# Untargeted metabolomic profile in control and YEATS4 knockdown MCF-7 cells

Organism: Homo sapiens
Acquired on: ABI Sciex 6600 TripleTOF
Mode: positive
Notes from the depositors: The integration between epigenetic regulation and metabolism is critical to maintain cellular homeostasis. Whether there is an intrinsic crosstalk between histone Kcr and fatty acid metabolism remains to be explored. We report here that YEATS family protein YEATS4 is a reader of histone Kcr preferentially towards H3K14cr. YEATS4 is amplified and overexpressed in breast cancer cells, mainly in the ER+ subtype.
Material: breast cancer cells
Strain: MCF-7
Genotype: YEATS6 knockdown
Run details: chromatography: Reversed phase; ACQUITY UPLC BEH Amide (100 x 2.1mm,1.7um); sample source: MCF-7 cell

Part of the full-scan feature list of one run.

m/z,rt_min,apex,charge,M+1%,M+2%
347.022,6.86,3.7e3,-,-,-
317.205,6.86,3.4e3,-,-,-
836.169,6.86,3.0e3,-,-,-
1006.705,6.86,2.6e3,2,179,-
768.409,6.86,2.5e3,-,-,-
645.331,6.86,2.5e3,-,-,-
752.061,6.86,2.4e3,-,-,-
529.086,6.86,2.2e3,-,-,-
561.065,6.86,1.9e3,-,-,-
663.097,6.86,1.9e3,-,-,-
760.426,6.86,1.9e3,1,43,-
323.114,6.86,1.8e3,-,-,-
668.638,6.86,1.8e3,-,-,-
761.147,6.86,1.6e3,-,-,-
734.337,6.87,5.2e3,-,-,-
769.126,6.87,5.1e3,1,45,-
702.098,6.87,5.1e3,1,31,-
375.203,6.87,4.5e3,-,-,-
662.104,6.87,3.9e3,-,-,-
133.065,6.87,3.7e3,-,-,-
859.011,6.87,3.6e3,2,127,-
492.212,6.87,3.1e3,-,-,-
517.292,6.87,3.1e3,-,-,-
1014.692,6.87,2.9e3,1,46,-
359.171,6.87,2.7e3,-,-,-
1033.206,6.87,2.3e3,-,-,-
844.155,6.87,2.3e3,-,-,-
444.109,6.87,2.2e3,-,-,-
609.272,6.87,2.1e3,-,-,-
561.325,6.87,2.1e3,-,-,-
210.975,6.87,2.0e3,-,-,-
546.224,6.87,2.0e3,-,-,-
622.094,6.87,1.9e3,-,-,-
690.142,6.87,1.9e3,1,46,-
874.112,6.87,1.7e3,-,-,-
331.563,6.87,1.7e3,-,-,-
1017.506,6.87,1.6e3,-,-,-
767.126,6.87,1.6e3,-,-,-
556.291,6.87,1.5e3,-,-,-
431.743,6.87,1.5e3,-,-,-
416.242,6.88,1.3e4,1,24,-
580.040,6.88,6.7e3,1,27,-
768.123,6.88,6.5e3,-,-,-
357.067,6.88,4.6e3,-,-,-
568.207,6.88,4.5e3,1,41,-
675.129,6.88,4.3e3,2,64,-
858.150,6.88,3.6e3,1,66,-
461.207,6.88,3.3e3,-,-,-
529.236,6.88,3.2e3,-,-,-
185.083,6.88,3.0e3,-,-,-
347.181,6.88,2.7e3,-,-,-
307.091,6.88,2.3e3,-,-,-
659.871,6.88,2.2e3,-,-,-
769.628,6.88,1.9e3,2,125,-
536.188,6.88,1.8e3,-,-,-
237.203,6.88,1.7e3,-,-,-
452.061,6.88,1.7e3,-,-,-
408.123,6.88,1.7e3,-,-,-
948.522,6.88,1.6e3,2,92,-
329.018,6.88,1.6e3,-,-,-
318.144,6.88,1.5e3,-,-,-
531.157,6.88,1.4e3,-,-,-
497.167,6.88,1.4e3,-,-,-
801.482,6.89,6.8e3,1,56,-
265.121,6.89,2.3e3,-,-,-
365.151,6.89,1.8e3,-,-,-
427.066,6.90,3.5e3,-,-,-
218.158,6.90,3.4e3,-,-,-
456.226,6.90,3.1e3,-,-,-
384.568,6.90,2.0e3,-,-,-
952.501,6.90,1.8e3,2,80,-
273.129,6.90,1.5e3,-,-,-
586.354,6.91,3.0e3,1,35,-
756.423,6.91,2.9e3,-,-,-
404.233,6.91,2.4e3,-,-,-
460.257,6.92,1.2e4,1,30,-
874.488,6.92,5.7e3,1,56,20
437.747,6.92,4.7e3,2,47,-
225.216,6.92,4.5e3,1,13,-
397.181,6.92,3.8e3,-,-,-
448.231,6.92,2.9e3,-,-,-
472.259,6.92,2.2e3,-,-,-
379.143,6.92,1.9e3,-,-,-
1010.177,6.93,2.4e3,-,-,-
196.080,6.93,1.5e3,-,-,-
347.039,6.94,1.5e4,-,-,-
310.101,6.94,8.1e3,-,-,-
671.088,6.94,4.1e3,1,31,-
988.197,6.94,3.3e3,1,48,-
227.075,6.94,2.9e3,-,-,-
363.212,6.94,2.8e3,-,-,-
268.114,6.94,2.6e3,-,-,-
363.003,6.94,2.4e3,-,-,-
364.079,6.94,2.3e3,-,-,-
390.212,6.94,1.7e3,-,-,-
458.098,6.94,1.6e3,-,-,-
385.026,6.94,1.6e3,-,-,-
558.081,6.94,1.6e3,-,-,-
468.114,6.94,1.4e3,-,-,-
97.031,6.95,9.0e3,-,-,-
649.106,6.95,8.8e3,1,26,-
559.129,6.95,6.3e3,1,29,-
315.070,6.95,4.2e3,-,-,-
132.080,6.95,3.8e3,-,-,-
114.069,6.95,3.0e3,-,-,-
821.141,6.95,2.0e3,3,138,-
303.190,6.95,1.9e3,-,-,-
194.039,6.95,1.6e3,-,-,-
511.119,6.97,9.9e3,-,-,-
378.086,6.97,7.6e3,-,-,-
274.103,6.97,7.1e3,-,-,-
264.049,6.97,6.5e3,-,-,-
360.075,6.97,5.2e3,-,-,-
292.114,6.97,4.5e3,-,-,-
637.161,6.97,3.1e3,-,-,-
498.762,6.97,2.0e3,-,-,-
813.184,6.97,2.0e3,-,-,-
502.270,6.97,1.9e3,-,-,-
593.112,6.97,1.8e3,-,-,-
579.329,6.97,1.7e3,-,-,-
420.179,6.98,1.4e4,1,17,-
343.066,6.98,1.2e4,1,17,-
287.098,6.98,8.6e3,-,-,-
631.197,6.98,8.0e3,-,-,-
729.078,6.98,7.6e3,1,21,-
158.050,6.98,5.7e3,-,-,-
983.024,6.98,2.6e3,2,114,-
857.719,6.98,2.5e3,-,-,-
241.091,6.98,2.0e3,-,-,-
571.164,6.98,1.6e3,-,-,-
292.992,6.98,1.4e3,-,-,-
567.087,6.99,1.3e4,-,-,-
589.069,6.99,1.1e4,-,-,-
546.227,6.99,3.9e3,-,-,-
809.046,6.99,3.6e3,-,-,-
913.119,6.99,2.4e3,-,-,-
274.982,6.99,1.5e3,-,-,-
345.085,7.00,1.2e4,-,-,-
303.599,7.00,4.7e3,-,-,-
244.145,7.00,3.8e3,2,20,-
961.528,7.00,3.4e3,1,47,-
459.192,7.00,2.3e3,-,-,-
559.250,7.00,1.8e3,-,-,-
479.265,7.01,1.4e4,1,23,45
186.083,7.01,7.5e3,1,9,-
515.221,7.01,4.5e3,-,-,-
144.070,7.01,3.7e3,-,-,-
507.301,7.01,2.4e3,2,52,-
855.459,7.01,2.2e3,1,47,38
363.095,7.01,2.2e3,-,-,-
471.201,7.01,1.7e3,-,-,-
632.321,7.01,1.5e3,-,-,-
635.334,7.01,1.5e3,-,-,-
590.144,7.02,1.2e4,1,24,12
606.118,7.02,2.6e3,-,-,-
532.304,7.02,2.1e3,1,31,-
331.062,7.04,8.5e3,-,-,-
508.191,7.04,7.7e3,1,20,-
339.111,7.04,5.1e3,-,-,-
342.179,7.04,4.6e3,-,-,-
238.047,7.04,3.6e3,-,-,-
346.061,7.04,3.5e3,-,-,-
661.863,7.04,2.9e3,-,-,-
291.093,7.04,2.7e3,-,-,-
881.816,7.04,2.2e3,3,151,-
661.613,7.04,2.1e3,2,118,-
457.212,7.04,1.4e3,-,-,-
416.233,7.05,6.8e3,1,20,-
313.075,7.05,4.9e3,-,-,-
564.324,7.05,3.7e3,2,71,-
361.093,7.05,3.6e3,-,-,-
589.305,7.05,3.6e3,-,-,-
170.098,7.06,1.4e4,-,-,-
124.090,7.06,8.0e3,1,9,-
275.182,7.06,5.2e3,-,-,-
1127.646,7.06,2.3e3,1,56,-
575.318,7.06,1.8e3,-,-,-
137.050,7.06,1.7e3,-,-,-
818.419,7.08,6.4e3,2,71,-
757.123,7.08,3.6e3,-,-,-
647.387,7.08,2.9e3,1,30,-
264.112,7.08,2.4e3,-,-,-
517.274,7.08,1.9e3,1,35,43
1184.911,7.08,1.6e3,-,-,-
343.247,7.09,9.1e3,1,20,-
83.062,7.09,3.5e3,-,-,-
366.113,7.09,2.4e3,-,-,-
1187.116,7.09,2.4e3,2,131,-
401.230,7.09,2.3e3,-,-,-
1198.108,7.09,2.0e3,2,139,-
387.213,7.09,2.0e3,-,-,-
95.063,7.09,1.8e3,-,-,-
599.815,7.09,1.7e3,-,-,-
545.326,7.09,1.6e3,-,-,-
1103.646,7.09,1.6e3,-,-,-
128.074,7.09,1.5e3,-,-,-
175.125,7.10,6.1e3,-,-,-
400.246,7.10,3.5e3,-,-,-
1005.845,7.10,2.9e3,-,-,-
1006.183,7.10,2.4e3,-,-,-
